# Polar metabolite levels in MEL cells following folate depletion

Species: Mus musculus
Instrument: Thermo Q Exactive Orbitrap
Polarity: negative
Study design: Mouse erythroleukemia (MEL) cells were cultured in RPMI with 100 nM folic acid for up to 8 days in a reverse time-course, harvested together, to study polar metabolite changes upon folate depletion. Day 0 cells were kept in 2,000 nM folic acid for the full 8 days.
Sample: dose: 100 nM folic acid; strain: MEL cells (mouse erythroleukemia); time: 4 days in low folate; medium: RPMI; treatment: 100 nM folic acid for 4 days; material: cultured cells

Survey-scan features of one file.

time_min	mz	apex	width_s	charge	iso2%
1.74	353.202	1.5e5	13	-	-
1.74	339.165	1.3e5	10	-	-
1.74	291.201	1.3e5	11	-	-
1.74	447.135	8.4e4	7	-	-
1.74	305.217	8.2e4	10	-	-
1.74	397.228	7.6e4	22	-	-
1.74	555.275	7.0e4	10	-	-
1.74	329.307	6.9e4	9	-	-
1.74	307.158	6.6e4	13	-	-
1.74	387.313	6.0e4	7	-	-
1.74	355.196	5.6e4	9	-	-
1.74	315.076	4.9e4	10	-	-
1.76	277.185	2.4e5	10	-	-
1.76	267.234	2.3e5	16	-	-
1.76	325.149	2.0e5	9	-	-
1.76	218.987	1.6e5	10	-	-
1.76	528.275	1.5e5	16	-	-
1.76	327.165	1.4e5	9	-	-
1.76	313.276	1.3e5	9	-	-
1.76	343.171	1.2e5	14	-	-
1.76	196.985	1.1e5	10	-	-
1.76	341.181	1.0e5	10	-	-
1.76	359.282	8.0e4	11	-	-
1.76	311.134	7.6e4	6	-	-
1.76	504.274	4.4e4	7	-	-
1.79	280.953	3.2e5	9	-	-
1.79	297.244	2.3e5	16	1	-
1.79	248.081	1.9e5	14	-	-
1.79	524.301	1.6e5	16	-	-
1.79	281.143	1.6e5	7	-	-
1.79	279.128	1.3e5	7	-	-
1.79	106.041	1.0e5	35	-	-
1.79	795.561	9.1e4	26	-	-
1.79	436.245	7.8e4	22	-	-
1.79	526.259	7.6e4	11	-	-
1.79	568.271	7.4e4	10	-	-
1.79	623.325	6.8e4	10	-	-
1.79	506.291	6.3e4	11	-	-
1.81	309.173	4.0e5	19	1	-
1.81	223.029	3.9e5	13	-	-
1.81	240.059	3.1e5	10	-	-
1.81	241.057	2.3e5	10	-	-
1.81	269.213	2.2e5	17	-	-
1.81	621.309	2.0e5	14	1	-
1.81	390.241	1.5e5	16	-	-
1.81	643.293	1.1e5	17	-	-
1.81	195.139	1.0e5	11	-	-
1.81	199.135	7.0e4	29	-	-
1.81	595.292	6.7e4	14	-	-
1.81	313.149	6.3e4	6	-	-
1.81	287.260	6.2e4	9	-	-
1.81	468.283	5.6e4	16	-	-
1.81	170.119	4.5e4	9	-	-
1.83	271.228	4.7e5	11	1	-
1.83	219.176	3.5e5	27	1	-
1.83	619.293	2.5e5	14	1	-
1.83	221.155	2.4e5	20	-	-
1.83	236.106	1.9e5	13	-	-
1.83	646.619	1.6e5	19	1	-
1.83	464.316	1.5e5	22	-	-
1.83	481.248	1.4e5	22	2	-
1.83	522.285	1.3e5	16	-	-
1.83	299.203	1.1e5	11	-	-
1.83	235.171	1.1e5	17	-	-
1.83	233.155	9.9e4	20	-	-
1.83	313.239	9.2e4	17	-	-
1.83	255.070	9.0e4	7	-	-
1.83	220.147	8.0e4	26	-	-
1.83	223.135	8.0e4	24	-	-
1.83	323.151	7.7e4	11	-	-
1.83	311.224	7.5e4	9	-	-
1.83	241.073	6.5e4	10	-	-
1.83	500.280	5.8e4	11	-	-
1.83	469.248	5.5e4	19	-	-
1.83	241.182	5.3e4	11	-	-
1.83	413.240	4.4e4	20	-	-
1.86	163.062	3.8e5	10	-	-
1.86	496.270	2.7e5	17	1	-
1.86	211.135	1.6e5	17	-	-
1.86	168.990	1.5e5	6	-	-
1.86	480.312	1.2e5	23	-	-
1.86	423.290	1.2e5	19	-	-
1.86	236.097	8.6e4	7	-	-
1.86	267.161	8.6e4	10	-	-
1.86	295.156	7.9e4	45	-	-
1.86	462.301	7.8e4	16	-	-
1.86	311.127	7.5e4	6	-	-
1.86	244.138	7.5e4	7	-	-
1.86	377.235	7.0e4	9	-	-
1.86	285.135	6.3e4	23	-	-
1.86	313.183	5.9e4	6	-	-
1.86	273.135	5.4e4	25	-	-
1.86	570.344	5.1e4	11	-	-
1.88	584.360	4.7e5	19	1	-
1.88	478.295	3.7e5	17	1	-
1.88	571.292	3.2e5	17	1	-
1.88	436.285	2.7e5	17	1	-
1.88	193.091	1.9e5	7	-	-
1.88	568.365	1.8e5	19	1	-
1.88	435.253	1.6e5	19	-	-
1.88	437.269	1.1e5	16	-	-
1.88	341.162	9.6e4	13	-	-
1.88	207.140	9.2e4	19	-	-
1.88	285.208	7.6e4	33	-	-
1.88	315.255	6.9e4	9	-	-
1.88	569.276	6.6e4	13	-	-
1.88	456.240	5.8e4	13	-	-
1.88	132.930	5.7e4	39	-	-
1.88	134.895	5.5e4	30	-	-
1.88	215.129	5.2e4	27	-	-
1.88	630.346	4.6e4	10	-	-
1.90	452.280	3.1e5	19	-	-
1.90	467.280	2.4e5	17	-	-
1.90	395.258	1.7e5	19	1	-
1.90	130.932	1.3e5	39	-	-
1.90	325.167	1.2e5	43	-	-
1.90	470.256	9.9e4	32	-	-
1.90	580.328	9.7e4	16	-	-
1.90	353.235	7.7e4	7	-	-
1.90	225.150	7.3e4	24	-	-
1.90	243.197	7.3e4	9	-	-
1.90	407.222	7.2e4	19	-	-
1.90	255.124	7.2e4	30	-	-
1.90	379.251	6.4e4	6	-	-
1.90	540.332	5.9e4	13	-	-
1.90	182.989	5.5e4	30	-	-
1.90	628.329	5.4e4	13	-	-
1.90	263.129	4.9e4	23	-	-
1.93	253.145	3.5e5	11	1	-
1.93	409.237	3.0e5	19	1	-
1.93	482.256	2.0e5	27	2	-
1.93	329.234	1.7e5	13	-	-
1.93	281.060	1.2e5	10	-	-
1.93	268.192	1.1e5	10	-	-
1.93	329.192	1.0e5	7	-	-
1.93	313.130	9.6e4	14	-	-
1.93	570.380	9.0e4	22	-	-
1.93	209.155	8.7e4	11	-	-
1.93	235.134	7.6e4	24	-	-
1.93	494.255	6.9e4	20	-	-
1.93	604.328	6.2e4	13	-	-
1.93	197.155	5.5e4	7	-	-
1.93	281.177	5.4e4	23	-	-
1.93	421.274	5.2e4	10	-	-
1.93	112.041	4.4e4	11	-	-
1.93	333.208	4.4e4	14	-	-
1.93	227.166	3.6e4	13	-	-
1.95	128.036	3.8e5	163	-	-
1.95	323.235	1.0e5	13	-	-
1.95	213.150	8.0e4	23	-	-
1.95	438.301	7.5e4	13	-	-
1.95	315.198	5.9e4	11	-	-
1.95	281.152	5.7e4	145	-	-
1.95	466.332	5.1e4	14	-	-
1.98	149.010	4.7e5	9	-	-
1.98	542.348	4.6e5	20	1	-
1.98	270.118	4.0e5	9	1	-
1.98	554.313	2.6e5	14	1	-
1.98	270.208	1.5e5	9	-	-
1.98	183.140	9.8e4	11	-	-
1.98	149.098	9.5e4	11	-	-
1.98	227.039	8.7e4	6	-	-
1.98	453.283	7.7e4	17	-	-
1.98	457.249	5.2e4	24	-	-
1.98	204.089	4.6e4	9	-	-
2.00	202.091	2.5e5	6	-	-
2.00	528.296	2.2e5	16	1	-
2.00	163.113	1.5e5	22	-	-
2.00	177.093	9.1e4	14	-	-
2.00	381.206	7.5e4	19	-	-
2.00	153.092	6.7e4	17	-	-
2.00	215.166	6.6e4	9	-	-
2.00	201.023	6.5e4	7	-	-
2.00	849.610	6.1e4	30	-	-
2.00	191.108	4.9e4	10	-	-
2.00	834.627	4.6e4	51	-	-
2.02	96.978	4.3e5	128	-	-
2.02	240.161	3.6e5	12	1	-
2.02	214.182	1.8e5	10	-	-
2.02	307.156	4.4e4	16	-	-
2.05	283.192	3.5e5	14	1	-
2.05	169.124	2.1e5	12	-	-
2.05	199.044	1.3e5	7	-	-
2.05	958.525	8.1e4	23	2	-
2.05	178.067	8.1e4	12	-	-
2.05	425.232	6.0e4	12	-	-
2.05	343.214	5.7e4	6	-	-
2.07	141.093	2.4e5	10	-	-
2.07	89.043	2.1e5	9	-	-
2.07	238.109	1.2e5	19	-	-
2.07	170.119	6.2e4	14	-	-
2.07	341.283	5.7e4	7	-	-
2.07	331.141	5.7e4	10	-	-
2.07	148.026	3.9e4	13	-	-
2.10	139.077	1.6e5	9	-	-
2.10	83.014	1.3e5	10	-	-
2.10	303.139	1.1e5	7	-	-
2.10	258.030	7.0e4	10	-	-
2.10	145.124	6.0e4	7	-	-
2.10	150.129	4.4e4	6	-	-
